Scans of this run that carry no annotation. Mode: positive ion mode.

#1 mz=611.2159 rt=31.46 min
# m/z | RelativeIntensity
149.0446 | 0.17
221.0838 | 0.29
281.0491 | 0.12
285.0094 | 0.28
286.0101 | 0.24
299.0628 | 0.12
300.0630 | 0.12
355.0698 | 0.60
356.0701 | 1.00
401.9847 | 0.13

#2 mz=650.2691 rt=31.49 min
# m/z | RelativeIntensity
239.2193 | 0.17
465.4990 | 0.29
509.5512 | 0.16
519.2143 | 0.47
520.2277 | 0.19
587.4671 | 0.25
590.2697 | 0.16
605.5215 | 1.00
631.7010 | 0.23
632.5798 | 0.53

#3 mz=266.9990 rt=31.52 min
# m/z | RelativeIntensity
123.0708 | 0.08
151.1297 | 0.07
169.0586 | 0.09
193.1623 | 0.10
207.0926 | 0.08
209.0530 | 0.12
211.0251 | 0.22
221.1491 | 0.14
231.1986 | 0.21
249.1083 | 1.00

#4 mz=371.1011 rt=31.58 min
# m/z | RelativeIntensity
116.9680 | 0.24
159.0147 | 0.02
192.8974 | 0.03
195.0358 | 1.00
266.9987 | 0.05
268.9497 | 0.08
285.0096 | 0.26
310.9967 | 0.07
329.0074 | 0.05
355.0697 | 0.14

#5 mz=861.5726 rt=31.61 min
# m/z | RelativeIntensity
219.1291 | 0.09
498.1923 | 0.17
524.4004 | 0.09
592.2739 | 1.00
648.2642 | 0.23
676.5681 | 0.15
770.7107 | 0.07
774.6240 | 0.12
787.5209 | 0.17
843.7046 | 0.11

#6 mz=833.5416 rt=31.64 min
# m/z | RelativeIntensity
281.0191 | 0.04
355.0753 | 0.09
356.0909 | 0.10
592.2245 | 0.63
648.2484 | 1.00
649.4070 | 0.14
704.2925 | 0.40
746.5265 | 0.06
747.5171 | 0.30
815.5343 | 0.06

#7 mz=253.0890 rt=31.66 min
# m/z | RelativeIntensity
59.0629 | 0.40
137.0648 | 0.11
169.0442 | 0.13
183.0895 | 0.09
193.0706 | 0.17
194.9935 | 0.75
207.1435 | 0.14
211.1088 | 1.00
217.1758 | 0.16
235.1969 | 0.93

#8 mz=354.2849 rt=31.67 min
# m/z | RelativeIntensity
103.0672 | 1.00
175.0732 | 0.75
266.9932 | 0.30
285.0902 | 0.02
309.3265 | 0.04
336.2575 | 0.09
337.2459 | 0.36

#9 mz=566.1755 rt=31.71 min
# m/z | RelativeIntensity
98.0980 | 0.05
100.1112 | 0.08
104.1071 | 0.45
123.1044 | 0.06
129.8623 | 0.06
169.8002 | 0.06
184.0731 | 1.00
542.9316 | 0.07
548.4004 | 0.08

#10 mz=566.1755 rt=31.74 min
# m/z | RelativeIntensity
184.1191 | 0.11
372.0982 | 0.22
468.4794 | 0.11
503.4973 | 0.13
506.4038 | 0.07
520.5087 | 0.18
521.2682 | 0.66
547.8406 | 0.29
548.4804 | 1.00
549.4666 | 0.09

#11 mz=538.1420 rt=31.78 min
# m/z | RelativeIntensity
281.0202 | 0.10
281.9795 | 0.05
283.0134 | 0.12
475.3983 | 0.04
477.2521 | 0.03
493.4398 | 0.07
505.1049 | 0.38
519.6334 | 0.04
520.5129 | 0.14
521.1595 | 1.00

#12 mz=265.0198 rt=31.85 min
# m/z | RelativeIntensity
123.1036 | 0.06
137.1449 | 0.06
149.0291 | 0.05
195.1472 | 0.06
205.1313 | 0.11
205.8597 | 0.05
223.1923 | 0.06
229.1545 | 0.12
237.1561 | 0.06
247.2126 | 1.00

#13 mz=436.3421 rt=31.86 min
# m/z | RelativeIntensity
98.9842 | 0.40
99.0438 | 0.06
100.1122 | 1.00
105.8489 | 0.06
149.0232 | 0.74
151.8677 | 0.05
155.0206 | 0.06
167.0326 | 0.05
251.0490 | 0.06
353.3732 | 0.05

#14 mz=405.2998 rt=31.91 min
# m/z | RelativeIntensity
85.1152 | 0.55
99.0735 | 0.64
113.1289 | 0.53
127.1008 | 0.42
141.0952 | 0.76
247.0325 | 1.00
261.0690 | 0.88
275.0944 | 0.95
289.2292 | 0.60
387.3368 | 0.49

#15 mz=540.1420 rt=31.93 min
# m/z | RelativeIntensity
283.0640 | 0.07
285.1294 | 0.08
459.4014 | 0.10
477.4060 | 0.34
480.3363 | 0.10
495.2170 | 0.55
507.1718 | 0.19
521.7224 | 0.13
522.5371 | 0.33
523.3234 | 1.00

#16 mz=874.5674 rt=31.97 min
# m/z | RelativeIntensity
622.3771 | 0.07
676.5437 | 0.10
689.7605 | 1.00
702.4999 | 0.41
756.6752 | 0.19
787.4408 | 0.30
824.6847 | 0.16
838.5449 | 0.09
842.7296 | 0.11
856.5612 | 0.52

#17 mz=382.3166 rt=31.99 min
# m/z | RelativeIntensity
103.0359 | 1.00
175.0235 | 0.61
319.0135 | 0.05
322.2060 | 0.05
323.0903 | 0.03
337.1893 | 0.21
338.2566 | 0.05
347.3042 | 0.05
364.3217 | 0.23
365.3099 | 0.09

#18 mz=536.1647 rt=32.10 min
# m/z | RelativeIntensity
149.0449 | 0.60
167.0554 | 0.13
221.0842 | 0.12
223.0635 | 0.09
281.0512 | 0.81
299.0619 | 1.00
341.0181 | 0.10
344.9765 | 0.28
359.0286 | 0.15
415.0367 | 0.38

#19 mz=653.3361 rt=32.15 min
# m/z | RelativeIntensity
281.1302 | 0.06
283.1092 | 0.06
297.1252 | 0.03
311.1408 | 0.11
337.1930 | 0.06
367.2033 | 0.10
447.1699 | 0.03
541.2112 | 0.14
597.2744 | 0.63
653.3364 | 1.00

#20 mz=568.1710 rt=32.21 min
# m/z | RelativeIntensity
371.1251 | 0.26
463.3667 | 0.14
487.3282 | 0.14
505.3589 | 0.54
519.2231 | 0.35
522.4619 | 0.17
523.3737 | 1.00
549.6021 | 0.30
550.4819 | 0.32
551.5079 | 0.13

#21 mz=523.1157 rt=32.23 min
# m/z | RelativeIntensity
267.2662 | 0.16
281.0536 | 0.23
283.1296 | 0.20
460.3819 | 0.24
463.4555 | 0.13
465.2377 | 0.14
477.3784 | 0.25
481.2418 | 0.18
504.3152 | 0.48
505.3571 | 1.00

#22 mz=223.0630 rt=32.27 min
# m/z | RelativeIntensity
163.1696 | 0.04
165.1509 | 0.04
177.0759 | 0.58
177.8925 | 0.04
181.9646 | 0.04
187.0999 | 0.11
195.2209 | 0.05
205.1653 | 0.50
207.0296 | 1.00
209.0447 | 0.08

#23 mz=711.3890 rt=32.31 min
# m/z | RelativeIntensity
587.5673 | 0.16
613.5719 | 0.51
630.2878 | 0.11
634.4934 | 0.11
635.5228 | 0.15
653.2993 | 1.00
666.4639 | 0.20
667.5377 | 0.16
674.4855 | 0.13
693.4995 | 0.77

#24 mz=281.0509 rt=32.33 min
# m/z | RelativeIntensity
104.9762 | 0.06
111.1022 | 0.05
153.0638 | 0.09
179.1855 | 0.08
207.0748 | 0.08
221.0630 | 1.00
239.1072 | 0.06
245.2308 | 0.24
263.1601 | 0.86
264.2436 | 0.12

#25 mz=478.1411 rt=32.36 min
# m/z | RelativeIntensity
237.0351 | 1.00
371.1318 | 0.06
415.3882 | 0.11
418.3860 | 0.06
429.0931 | 0.16
433.3267 | 0.39
442.3355 | 0.06
459.5151 | 0.15
460.4940 | 0.64
461.1746 | 0.41

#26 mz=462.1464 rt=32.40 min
# m/z | RelativeIntensity
332.2112 | 0.02
399.2277 | 0.07
417.2916 | 0.08
443.3566 | 0.03
444.4466 | 0.16
445.1374 | 1.00

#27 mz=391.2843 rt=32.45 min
# m/z | RelativeIntensity
113.0862 | 0.37
148.9815 | 0.97
167.0075 | 0.20
233.1547 | 0.03
261.1317 | 0.19
279.1306 | 1.00
373.2678 | 0.03

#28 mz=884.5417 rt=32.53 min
# m/z | RelativeIntensity
624.2463 | 0.04
699.4978 | 0.22
760.0139 | 0.03
797.5895 | 1.00
798.3407 | 0.05
824.5327 | 0.05
825.6138 | 0.03
848.7145 | 0.05
866.6714 | 0.14
867.7289 | 0.03

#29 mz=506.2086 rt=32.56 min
# m/z | RelativeIntensity
155.0589 | 0.20
341.2778 | 0.14
371.1036 | 0.16
418.2298 | 0.11
425.2225 | 0.10
443.1975 | 0.24
461.3343 | 1.00
487.4583 | 0.28
488.5005 | 0.46
489.4742 | 0.16

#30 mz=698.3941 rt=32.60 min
# m/z | RelativeIntensity
557.3802 | 0.36
574.5985 | 0.51
599.3024 | 0.29
600.5337 | 0.97
635.4210 | 0.31
638.5078 | 0.27
642.4471 | 0.27
653.4134 | 0.93
680.5497 | 0.69
681.4403 | 1.00

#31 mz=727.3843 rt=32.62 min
# m/z | RelativeIntensity
497.3937 | 0.04
607.7488 | 0.06
629.6344 | 0.32
653.4708 | 0.07
654.4072 | 0.26
667.4603 | 0.06
668.7050 | 0.08
669.3553 | 1.00
671.3660 | 0.09
709.6625 | 0.19

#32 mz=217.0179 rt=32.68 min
# m/z | RelativeIntensity
129.1135 | 0.10
155.0151 | 0.78
157.0444 | 0.81
158.0074 | 0.37
172.1328 | 0.09
173.0418 | 1.00
175.9237 | 0.90
189.1011 | 0.18
199.0995 | 0.95
200.1076 | 0.11

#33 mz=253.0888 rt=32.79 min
# m/z | RelativeIntensity
151.1617 | 0.07
177.0496 | 0.10
193.0311 | 0.19
195.0148 | 0.80
197.1378 | 0.16
207.2493 | 0.11
210.9976 | 0.92
217.1893 | 0.19
225.1979 | 0.10
235.1692 | 1.00

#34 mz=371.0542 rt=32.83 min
# m/z | RelativeIntensity
128.9639 | 0.14
146.9480 | 0.13
195.0813 | 0.25
241.1259 | 0.17
259.1747 | 0.51
295.0412 | 0.10
310.9889 | 0.12
328.9805 | 1.00
353.2040 | 0.21
355.0879 | 0.79

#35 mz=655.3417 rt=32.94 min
# m/z | RelativeIntensity
354.1942 | 0.06
355.1949 | 0.06
391.0958 | 0.17
392.0809 | 0.20
393.0482 | 0.17
447.1964 | 0.38
448.1580 | 0.91
449.1513 | 1.00
599.2621 | 0.07
637.3914 | 0.04

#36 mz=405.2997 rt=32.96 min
# m/z | RelativeIntensity
99.1041 | 0.24
113.0514 | 0.14
127.1114 | 0.15
141.0486 | 0.50
148.9402 | 0.56
247.0428 | 1.00
261.0743 | 0.46
275.0127 | 0.45
289.1001 | 0.85
387.2546 | 0.56

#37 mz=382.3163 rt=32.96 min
# m/z | RelativeIntensity
103.0754 | 1.00
109.1021 | 0.07
112.1419 | 0.05
125.8702 | 0.05
126.8708 | 0.05
293.8960 | 0.05

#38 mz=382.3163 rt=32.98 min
# m/z | RelativeIntensity
103.1116 | 1.00
175.1016 | 0.46
319.2514 | 0.03
322.4019 | 0.04
323.3763 | 0.04
337.2645 | 0.20
346.3004 | 0.04
347.0973 | 0.05
364.3813 | 0.31
365.3943 | 0.09

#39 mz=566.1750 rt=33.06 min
# m/z | RelativeIntensity
297.1801 | 0.15
449.3504 | 0.15
491.1665 | 0.22
507.2921 | 0.34
509.3227 | 0.16
521.6072 | 0.35
522.3049 | 0.58
548.6746 | 0.18
549.4574 | 1.00
550.5988 | 0.26

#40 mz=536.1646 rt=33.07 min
# m/z | RelativeIntensity
149.0447 | 0.53
167.0552 | 0.09
221.0839 | 0.11
223.0632 | 0.10
281.0510 | 0.82
299.0616 | 1.00
341.0181 | 0.11
344.9762 | 0.15
359.0284 | 0.15
415.0364 | 0.60

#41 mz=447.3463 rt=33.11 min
# m/z | RelativeIntensity
85.1212 | 0.17
99.0941 | 0.17
141.0312 | 0.74
289.0118 | 1.00
307.1464 | 0.42
391.0741 | 0.20
402.4466 | 0.05
429.2545 | 0.25
430.1459 | 0.06
431.0566 | 0.56

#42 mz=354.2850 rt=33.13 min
# m/z | RelativeIntensity
103.0318 | 1.00
175.0508 | 0.76
266.9369 | 0.05
294.3331 | 0.03
309.1616 | 0.04
336.2752 | 0.10
337.1960 | 0.37

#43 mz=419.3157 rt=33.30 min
# m/z | RelativeIntensity
71.0756 | 0.11
127.0535 | 0.67
148.9847 | 0.14
261.0962 | 0.06
265.2302 | 0.07
275.0307 | 1.00
293.1123 | 0.34
363.1869 | 0.07
374.2677 | 0.06
401.3273 | 0.27

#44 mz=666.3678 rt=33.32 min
# m/z | RelativeIntensity
215.1429 | 0.03
223.0517 | 0.04
271.2057 | 0.06
279.1144 | 0.09
335.1770 | 0.10
433.1536 | 0.06
453.1224 | 0.09
509.1847 | 0.40
565.2476 | 0.12
621.3101 | 1.00

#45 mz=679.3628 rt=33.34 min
# m/z | RelativeIntensity
493.4266 | 0.23
590.1643 | 0.18
605.5034 | 0.25
606.5300 | 0.35
615.4904 | 0.46
617.3428 | 0.21
621.2186 | 1.00
660.4239 | 0.29
661.5515 | 0.48
662.4332 | 0.39

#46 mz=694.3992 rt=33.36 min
# m/z | RelativeIntensity
103.9090 | 0.05
109.1005 | 0.07
123.1178 | 0.07
184.0732 | 1.00
220.9276 | 0.06
301.1161 | 0.06
312.7662 | 0.06
315.9334 | 0.06
589.8053 | 0.06
621.2989 | 0.13

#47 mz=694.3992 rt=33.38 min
# m/z | RelativeIntensity
183.9831 | 0.26
509.2047 | 0.17
551.4677 | 0.58
606.5465 | 0.13
621.3525 | 1.00
631.5164 | 0.28
648.5230 | 0.16
649.5613 | 0.44
675.6599 | 0.32
676.5950 | 0.45

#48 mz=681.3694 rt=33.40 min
# m/z | RelativeIntensity
496.4903 | 0.21
599.3629 | 0.21
617.6485 | 0.23
618.5888 | 0.35
621.3626 | 0.70
622.4288 | 1.00
635.5859 | 0.26
662.6339 | 0.22
663.4869 | 0.41
664.4707 | 0.28

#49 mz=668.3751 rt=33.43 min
# m/z | RelativeIntensity
272.2080 | 0.04
279.1130 | 0.04
434.1567 | 0.05
435.1609 | 0.05
455.1289 | 0.06
510.1872 | 0.19
511.1914 | 0.26
567.2526 | 0.09
622.3141 | 0.11
623.3164 | 1.00

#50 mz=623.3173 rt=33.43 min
# m/z | RelativeIntensity
147.1171 | 0.05
148.1203 | 0.03
244.9979 | 0.04
321.0293 | 0.02
377.0919 | 0.03
378.0955 | 0.04
433.1544 | 0.19
434.1581 | 0.32
435.1606 | 0.13
623.3174 | 1.00

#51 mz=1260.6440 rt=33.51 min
# m/z | RelativeIntensity
597.0951 | 0.08
736.5186 | 0.11
774.4443 | 0.16
775.7762 | 0.13
889.4396 | 0.09
950.5536 | 1.00
968.8058 | 0.11
1126.7115 | 0.08
1202.4772 | 0.17
1243.0507 | 0.10

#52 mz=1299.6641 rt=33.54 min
# m/z | RelativeIntensity
850.1112 | 0.24
856.5652 | 0.20
915.6494 | 0.21
995.6240 | 0.72
1062.0198 | 0.36
1126.7058 | 0.42
1157.2300 | 0.50
1243.5924 | 0.66
1263.8765 | 0.35
1281.7347 | 1.00

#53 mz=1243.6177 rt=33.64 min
# m/z | RelativeIntensity
617.1948 | 0.07
621.4357 | 0.63
622.4046 | 1.00
623.3885 | 0.93
887.6686 | 0.14
949.6500 | 0.12
1020.6669 | 0.08
1069.7256 | 0.07
1156.7743 | 0.11
1226.0619 | 0.12

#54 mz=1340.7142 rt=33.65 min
# m/z | RelativeIntensity
467.2546 | 0.07
659.3264 | 0.07
677.3143 | 0.11
719.3538 | 0.81
720.3154 | 1.00
1159.7896 | 0.13
1216.7738 | 0.10
1222.6757 | 0.07
1244.6055 | 0.07
1322.5520 | 0.07

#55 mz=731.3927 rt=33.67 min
# m/z | RelativeIntensity
183.9997 | 0.58
184.9210 | 0.12
481.3064 | 1.00
590.5944 | 0.11
633.4176 | 0.12
671.5209 | 0.07
686.7117 | 0.07
699.6669 | 0.10
713.4941 | 0.38
714.5491 | 0.07

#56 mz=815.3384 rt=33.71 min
# m/z | RelativeIntensity
183.9681 | 0.47
194.9757 | 1.00
196.0402 | 0.18
337.3259 | 0.08
629.6311 | 0.08
630.5935 | 0.34
631.5958 | 0.78
675.5160 | 0.06
797.6725 | 0.16
798.6643 | 0.26

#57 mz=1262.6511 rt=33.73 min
# m/z | RelativeIntensity
793.2408 | 0.15
924.1973 | 0.15
951.4833 | 1.00
952.1841 | 0.77
953.4218 | 0.26
1116.6323 | 0.15
1186.2480 | 0.29
1196.6016 | 0.10
1202.8433 | 0.16
1226.9899 | 0.14

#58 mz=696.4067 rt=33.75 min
# m/z | RelativeIntensity
511.5591 | 0.34
598.3923 | 0.10
620.7084 | 0.10
621.4360 | 1.00
622.3737 | 0.12
623.3322 | 0.21
636.4796 | 0.12
651.3816 | 0.15
678.4757 | 0.29
679.4102 | 0.17

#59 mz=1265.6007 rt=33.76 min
# m/z | RelativeIntensity
643.3640 | 0.56
644.3492 | 1.00
645.3133 | 0.57
646.3644 | 0.02

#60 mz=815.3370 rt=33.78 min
# m/z | RelativeIntensity
116.9681 | 0.38
184.0732 | 0.61
185.0768 | 0.02
195.0359 | 1.00
630.5570 | 0.02

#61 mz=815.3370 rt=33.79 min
# m/z | RelativeIntensity
184.0009 | 0.12
194.9659 | 1.00
628.6631 | 0.03
629.6116 | 0.24
630.6432 | 0.39
674.5731 | 0.03
796.6206 | 0.08
797.5820 | 0.09

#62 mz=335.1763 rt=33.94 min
# m/z | RelativeIntensity
204.9910 | 0.05
213.1323 | 0.05
215.0635 | 0.07
223.0376 | 0.19
243.1606 | 0.38
271.1766 | 0.34
277.1218 | 0.08
279.1093 | 1.00
281.0558 | 0.07
335.1772 | 0.11

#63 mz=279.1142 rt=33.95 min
# m/z | RelativeIntensity
149.0431 | 0.06
187.0692 | 0.07
192.9824 | 0.04
197.1933 | 0.03
205.0454 | 0.35
215.1186 | 0.32
220.9538 | 0.04
223.0289 | 1.00
225.0898 | 0.03
261.1075 | 0.10

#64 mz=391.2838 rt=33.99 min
# m/z | RelativeIntensity
113.0753 | 0.32
148.9717 | 1.00
166.9674 | 0.21
233.1497 | 0.02
261.0243 | 0.25
279.1245 | 0.94
373.3962 | 0.06

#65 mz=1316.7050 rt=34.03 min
# m/z | RelativeIntensity
491.2455 | 0.44
931.3707 | 0.39
943.1329 | 0.43
1032.4807 | 0.38
1229.9053 | 0.55
1256.7089 | 0.62
1258.0505 | 0.61
1259.7692 | 0.68
1289.2633 | 0.58
1298.7090 | 1.00

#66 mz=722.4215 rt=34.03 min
# m/z | RelativeIntensity
100.1122 | 1.00
101.1155 | 0.30
102.1189 | 0.02
184.0733 | 0.13
622.3088 | 0.02
623.3173 | 0.05

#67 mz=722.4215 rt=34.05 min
# m/z | RelativeIntensity
184.1198 | 0.16
496.4741 | 0.33
537.5902 | 0.08
579.5697 | 0.08
621.4792 | 0.15
622.4694 | 0.24
623.3423 | 1.00
624.4796 | 0.08
704.5913 | 0.30
705.5488 | 0.20

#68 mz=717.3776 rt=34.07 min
# m/z | RelativeIntensity
183.9651 | 0.40
531.5272 | 0.18
532.4887 | 0.16
585.4422 | 0.22
619.6067 | 1.00
629.5366 | 0.17
654.5291 | 0.29
659.4342 | 0.49
699.5173 | 0.74
700.5353 | 0.24

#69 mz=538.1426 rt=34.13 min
# m/z | RelativeIntensity
104.1070 | 0.30
149.0448 | 0.89
281.0513 | 0.64
282.0511 | 0.30
283.0480 | 0.63
299.0619 | 0.81
300.0625 | 0.32
301.0586 | 1.00
346.9743 | 0.32
417.0348 | 0.76

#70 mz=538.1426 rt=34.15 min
# m/z | RelativeIntensity
280.9829 | 0.07
282.0755 | 0.04
283.1085 | 0.11
475.3748 | 0.03
492.4688 | 0.07
493.3881 | 0.10
505.1174 | 0.33
519.5789 | 0.03
520.4972 | 0.15
521.1635 | 1.00

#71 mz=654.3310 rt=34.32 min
# m/z | RelativeIntensity
448.2398 | 0.06
469.4887 | 0.05
489.0670 | 0.04
549.1850 | 0.04
573.5407 | 0.04
591.5709 | 0.12
598.3525 | 0.09
636.6237 | 0.16
637.3771 | 1.00
638.6326 | 0.04

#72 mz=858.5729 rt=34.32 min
# m/z | RelativeIntensity
91.0543 | 0.08
110.0216 | 0.09
120.9660 | 0.44
124.9373 | 0.08
184.0731 | 0.88
207.9978 | 1.00
465.2369 | 0.10
487.2203 | 0.28
673.5135 | 0.12
771.4858 | 0.53

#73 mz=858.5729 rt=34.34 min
# m/z | RelativeIntensity
208.0265 | 0.12
651.6857 | 0.19
673.5886 | 1.00
760.6718 | 0.09
771.5879 | 0.97
799.3549 | 0.06
813.4457 | 0.03
814.4642 | 0.04
822.5770 | 0.09
840.6937 | 0.24

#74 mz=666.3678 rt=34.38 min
# m/z | RelativeIntensity
215.1430 | 0.03
223.0518 | 0.05
271.2058 | 0.07
279.1144 | 0.10
335.1769 | 0.10
433.1540 | 0.06
453.1227 | 0.08
509.1847 | 0.41
565.2480 | 0.12
621.3102 | 1.00

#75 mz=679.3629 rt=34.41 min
# m/z | RelativeIntensity
597.0971 | 0.13
619.3345 | 0.24
621.2765 | 0.17
623.3612 | 0.13
633.7171 | 0.16
634.5527 | 0.19
643.5463 | 0.21
660.7943 | 0.40
661.5962 | 1.00
662.4508 | 0.40

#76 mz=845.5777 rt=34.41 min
# m/z | RelativeIntensity
139.9422 | 0.05
163.1118 | 0.19
184.0733 | 0.48
219.1740 | 1.00
251.0591 | 0.05
449.3949 | 0.05
473.0930 | 0.05
613.7382 | 0.05
662.4781 | 0.11
834.7419 | 0.05

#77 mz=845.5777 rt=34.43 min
# m/z | RelativeIntensity
219.2166 | 0.13
576.2720 | 0.89
632.3673 | 0.60
659.6122 | 0.10
660.6588 | 1.00
688.5027 | 0.15
758.6068 | 0.05
786.7866 | 0.11
827.0566 | 0.07
827.7025 | 0.32

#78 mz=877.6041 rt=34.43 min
# m/z | RelativeIntensity
163.1118 | 0.10
203.1428 | 0.02
207.1739 | 0.05
219.1740 | 1.00
280.1292 | 0.03
336.1914 | 0.48
346.1757 | 0.05
364.1862 | 0.11
442.2363 | 0.02
498.2963 | 0.03

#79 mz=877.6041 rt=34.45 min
# m/z | RelativeIntensity
219.1239 | 0.32
364.1801 | 0.26
396.1761 | 0.40
470.2307 | 0.65
558.2744 | 0.28
576.2957 | 1.00
614.3051 | 0.11
632.2922 | 0.46
688.4268 | 0.25
772.5669 | 0.12

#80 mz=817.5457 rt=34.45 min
# m/z | RelativeIntensity
107.0492 | 0.02
163.1116 | 0.27
164.1149 | 0.08
184.0731 | 0.27
203.1428 | 0.02
219.1740 | 1.00
220.1773 | 0.43
633.5806 | 0.02

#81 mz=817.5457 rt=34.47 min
# m/z | RelativeIntensity
219.1387 | 0.06
576.3032 | 0.26
577.3242 | 0.48
632.3986 | 0.38
633.4205 | 1.00
678.5881 | 0.03
688.3440 | 0.07
689.4131 | 0.21
718.6450 | 0.05
800.7151 | 0.05

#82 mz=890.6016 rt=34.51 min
# m/z | RelativeIntensity
387.3398 | 0.17
553.4100 | 0.24
606.2251 | 0.44
705.7247 | 0.97
715.4487 | 0.35
771.5757 | 0.44
792.5094 | 0.17
803.6064 | 0.69
817.5105 | 0.20
872.6366 | 1.00

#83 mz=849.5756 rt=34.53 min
# m/z | RelativeIntensity
396.1901 | 0.46
470.1589 | 0.36
558.2435 | 1.00
576.2433 | 0.90
614.3407 | 0.76
632.3526 | 0.57
688.3627 | 0.31
720.3774 | 0.33
776.4369 | 0.81
832.5364 | 0.55

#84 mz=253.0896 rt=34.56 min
# m/z | RelativeIntensity
169.1152 | 0.13
193.0049 | 0.20
195.0293 | 0.68
195.9961 | 0.08
197.1187 | 0.10
207.1869 | 0.11
210.9985 | 1.00
217.2599 | 0.15
225.2545 | 0.07
235.1918 | 0.97

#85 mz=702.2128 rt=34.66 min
# m/z | RelativeIntensity
222.9684 | 0.15
297.0091 | 0.19
355.0409 | 0.26
364.3023 | 0.11
371.1161 | 0.47
429.0651 | 0.42
445.1776 | 1.00
519.1725 | 0.14
667.0908 | 0.84
684.6827 | 0.17

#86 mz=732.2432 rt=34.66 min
# m/z | RelativeIntensity
183.9858 | 0.79
371.1495 | 0.43
373.0934 | 0.42
429.0496 | 0.34
430.0636 | 0.37
431.0750 | 1.00
445.1630 | 0.52
446.1166 | 0.41
447.1343 | 0.90
669.1362 | 0.72

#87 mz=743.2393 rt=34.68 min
# m/z | RelativeIntensity
600.6669 | 0.44
644.7026 | 0.38
645.5376 | 0.61
662.7393 | 0.98
679.5170 | 0.39
683.6074 | 0.68
684.5468 | 0.28
698.3738 | 0.58
724.6252 | 0.61
725.6566 | 1.00

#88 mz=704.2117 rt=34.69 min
# m/z | RelativeIntensity
183.9765 | 0.39
357.1080 | 0.16
371.1822 | 0.21
373.1438 | 0.20
429.0260 | 0.16
431.1538 | 0.37
445.1906 | 0.28
447.1075 | 0.32
669.1606 | 1.00
686.6105 | 0.40

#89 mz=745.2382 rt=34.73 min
# m/z | RelativeIntensity
193.1026 | 0.25
356.1557 | 0.29
409.3951 | 0.32
615.3672 | 0.42
647.5271 | 0.28
669.4910 | 0.40
699.8698 | 0.53
726.7615 | 0.52
727.7656 | 1.00
745.2347 | 0.77

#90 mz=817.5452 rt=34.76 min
# m/z | RelativeIntensity
184.1079 | 0.02
219.1368 | 0.07
575.7050 | 0.03
576.3248 | 0.52
632.3008 | 1.00
633.1051 | 0.02
687.7861 | 0.04
688.4572 | 0.17
799.6292 | 0.04

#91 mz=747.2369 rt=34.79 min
# m/z | RelativeIntensity
184.0003 | 1.00
184.9493 | 0.12
389.2990 | 0.04
463.3854 | 0.08
515.3257 | 0.04
649.6104 | 0.11
687.6658 | 0.06
689.6256 | 0.04
728.5658 | 0.09
729.6602 | 0.23

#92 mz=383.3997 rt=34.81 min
# m/z | RelativeIntensity
103.0136 | 0.58
104.0942 | 0.19
174.9892 | 0.22
189.1246 | 0.20
243.1901 | 0.30
247.1850 | 0.40
301.3224 | 0.19
338.3027 | 0.37
365.2120 | 1.00
366.2085 | 0.28

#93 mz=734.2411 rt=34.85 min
# m/z | RelativeIntensity
184.0297 | 1.00
357.1290 | 0.06
373.1548 | 0.10
431.1952 | 0.12
432.0998 | 0.12
433.1136 | 0.10
447.0934 | 0.13
448.1109 | 0.07
449.2285 | 0.12
671.1683 | 0.14

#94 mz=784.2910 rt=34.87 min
# m/z | RelativeIntensity
98.9843 | 0.03
100.1120 | 0.11
119.0852 | 0.03
120.9656 | 0.03
124.9999 | 0.07
155.0104 | 0.04
184.0731 | 1.00
185.0770 | 0.07
207.9977 | 0.13
577.5171 | 0.02

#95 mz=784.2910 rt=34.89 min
# m/z | RelativeIntensity
183.9858 | 0.60
364.2926 | 0.14
421.2666 | 0.32
599.5546 | 1.00
643.5422 | 0.47
697.5448 | 0.16
723.8406 | 0.14
724.6205 | 0.28
725.5134 | 0.27
766.6741 | 0.33

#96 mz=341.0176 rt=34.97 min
# m/z | RelativeIntensity
199.1386 | 0.04
267.1836 | 0.04
270.2534 | 0.04
281.2310 | 0.13
303.3683 | 0.04
305.2633 | 0.58
323.2915 | 1.00
325.1127 | 0.14
325.9941 | 0.09
341.0225 | 0.17

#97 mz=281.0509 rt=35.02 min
# m/z | RelativeIntensity
104.9922 | 0.01
109.1013 | 0.01
179.0932 | 0.01
221.1398 | 0.01
265.0197 | 0.13
266.9991 | 0.02
281.0513 | 1.00

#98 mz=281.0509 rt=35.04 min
# m/z | RelativeIntensity
123.1165 | 0.09
151.1835 | 0.08
221.1571 | 0.17
223.1108 | 0.06
235.2450 | 0.14
236.0417 | 0.06
239.1743 | 0.11
245.2809 | 0.40
263.2771 | 1.00
264.2097 | 0.11

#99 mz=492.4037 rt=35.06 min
# m/z | RelativeIntensity
141.0624 | 0.02
270.1805 | 0.30
271.2652 | 0.03
292.2764 | 0.02
447.3167 | 1.00
474.3322 | 0.04
475.3210 | 0.04

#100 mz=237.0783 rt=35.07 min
# m/z | RelativeIntensity
116.9681 | 0.31
134.9787 | 0.04
152.9892 | 0.01
195.0360 | 0.37
207.0688 | 0.01
223.0636 | 0.04
237.0793 | 1.00

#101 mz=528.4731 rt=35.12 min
# m/z | RelativeIntensity
353.2565 | 0.14
424.3271 | 0.12
447.3333 | 0.20
465.4302 | 1.00
468.2117 | 0.11
470.2892 | 0.42
483.4970 | 0.68
510.4852 | 0.82
511.3672 | 0.61
519.6277 | 0.12

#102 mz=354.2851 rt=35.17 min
# m/z | RelativeIntensity
103.0684 | 1.00
174.9962 | 0.65
266.9262 | 0.33
309.2448 | 0.04
336.3859 | 0.11
337.1867 | 0.36
339.0580 | 0.03

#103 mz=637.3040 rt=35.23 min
# m/z | RelativeIntensity
147.1166 | 0.03
337.0234 | 0.10
393.0865 | 0.20
469.1166 | 0.08
525.1793 | 0.51
581.2424 | 1.00
637.3045 | 0.13

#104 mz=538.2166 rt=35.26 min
# m/z | RelativeIntensity
281.0570 | 0.08
282.0466 | 0.03
283.0406 | 0.10
397.4410 | 0.03
461.2525 | 0.06
493.5187 | 0.06
505.1599 | 0.28
519.6019 | 0.04
520.9724 | 1.00
521.7974 | 0.04

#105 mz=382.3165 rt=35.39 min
# m/z | RelativeIntensity
103.0222 | 1.00
175.0224 | 0.61
323.2068 | 0.03
336.3725 | 0.03
337.1792 | 0.23
340.2151 | 0.04
346.2328 | 0.05
347.2799 | 0.04
364.3347 | 0.29
365.2494 | 0.13

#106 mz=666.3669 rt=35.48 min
# m/z | RelativeIntensity
215.1426 | 0.03
223.0515 | 0.04
271.2057 | 0.06
279.1142 | 0.10
335.1768 | 0.09
433.1533 | 0.06
453.1229 | 0.09
509.1844 | 0.41
565.2474 | 0.12
621.3097 | 1.00

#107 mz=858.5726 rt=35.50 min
# m/z | RelativeIntensity
95.0859 | 0.03
120.9661 | 0.22
184.0732 | 0.48
207.9977 | 1.00
443.2588 | 0.03
465.2327 | 0.05
487.2165 | 0.06
651.5341 | 0.24
673.5154 | 0.39
771.4874 | 0.63

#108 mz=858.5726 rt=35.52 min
# m/z | RelativeIntensity
207.9378 | 0.04
651.6339 | 0.11
655.7041 | 0.03
671.7037 | 0.03
673.5691 | 1.00
674.5035 | 0.05
760.7325 | 0.07
771.6403 | 0.75
822.6779 | 0.04
840.6605 | 0.13

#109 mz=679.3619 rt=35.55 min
# m/z | RelativeIntensity
493.4718 | 0.30
601.9196 | 0.32
619.4337 | 0.47
620.7026 | 0.55
621.5818 | 0.92
623.1940 | 0.35
634.4654 | 0.54
660.8168 | 0.75
661.6336 | 1.00
662.5565 | 0.75

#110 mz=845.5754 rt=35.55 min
# m/z | RelativeIntensity
163.1117 | 0.38
179.1054 | 0.04
184.0732 | 0.21
185.0763 | 0.03
203.1416 | 0.03
219.1741 | 1.00
346.1759 | 0.12
364.1870 | 0.11
470.2257 | 0.03
662.4855 | 0.03

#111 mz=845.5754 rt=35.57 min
# m/z | RelativeIntensity
219.1347 | 0.07
470.2590 | 0.10
526.2748 | 0.11
576.2270 | 0.05
632.3481 | 0.27
660.6771 | 0.09
687.8044 | 0.07
688.4407 | 1.00
744.3793 | 0.07
827.5345 | 0.03

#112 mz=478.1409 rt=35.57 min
# m/z | RelativeIntensity
109.1015 | 1.00
123.0807 | 0.61
133.0828 | 0.38
164.1949 | 0.46
211.9181 | 0.42
213.0149 | 0.60
238.8626 | 0.48
346.1107 | 0.50

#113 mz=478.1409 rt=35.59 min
# m/z | RelativeIntensity
212.7768 | 0.11
391.3523 | 0.12
419.2199 | 0.20
421.3416 | 0.11
430.1331 | 0.25
434.3141 | 0.52
443.2526 | 0.13
460.5096 | 0.13
461.3866 | 1.00
462.1475 | 0.54

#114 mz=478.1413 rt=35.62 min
# m/z | RelativeIntensity
115.0604 | 0.04
348.2463 | 0.06
374.2896 | 0.04
415.2009 | 0.06
420.4001 | 0.04
429.1693 | 0.24
433.3677 | 0.79
459.6755 | 0.08
460.9779 | 1.00
461.7555 | 0.05

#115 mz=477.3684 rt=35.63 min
# m/z | RelativeIntensity
123.0333 | 0.14
151.0180 | 0.14
395.4812 | 0.16
403.1886 | 0.16
419.2856 | 0.26
431.2634 | 0.16
432.4047 | 0.85
441.3030 | 0.15
459.4056 | 1.00
460.2687 | 0.35

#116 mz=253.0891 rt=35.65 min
# m/z | RelativeIntensity
151.1068 | 0.06
168.9975 | 0.05
193.0464 | 0.20
195.0200 | 0.57
197.1397 | 0.10
207.1963 | 0.14
211.0306 | 0.81
217.2038 | 0.24
235.1374 | 1.00
236.1310 | 0.13

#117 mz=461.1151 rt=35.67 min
# m/z | RelativeIntensity
237.0636 | 0.21
239.0923 | 0.22
303.0059 | 0.25
387.2828 | 0.23
403.1795 | 0.20
415.3184 | 0.25
416.2558 | 0.28
425.3781 | 0.17
429.1577 | 0.87
443.3531 | 1.00

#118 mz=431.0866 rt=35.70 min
# m/z | RelativeIntensity
98.9843 | 0.36
149.0449 | 0.30
208.9530 | 0.12
341.0180 | 0.13
342.0184 | 0.14
343.0157 | 0.66
359.0285 | 0.17
360.0292 | 0.19
361.0262 | 1.00
431.0875 | 0.20

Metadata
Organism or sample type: Mus musculus
Instrument: LTQ Orbitrap Velos Pro
Treatment: mock inoculation (PBS)
Material: lung
Time: 1 days
Method: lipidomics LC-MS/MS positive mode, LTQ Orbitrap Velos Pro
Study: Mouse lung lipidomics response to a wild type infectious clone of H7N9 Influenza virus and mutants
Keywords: omics, lipidomics, H7N9
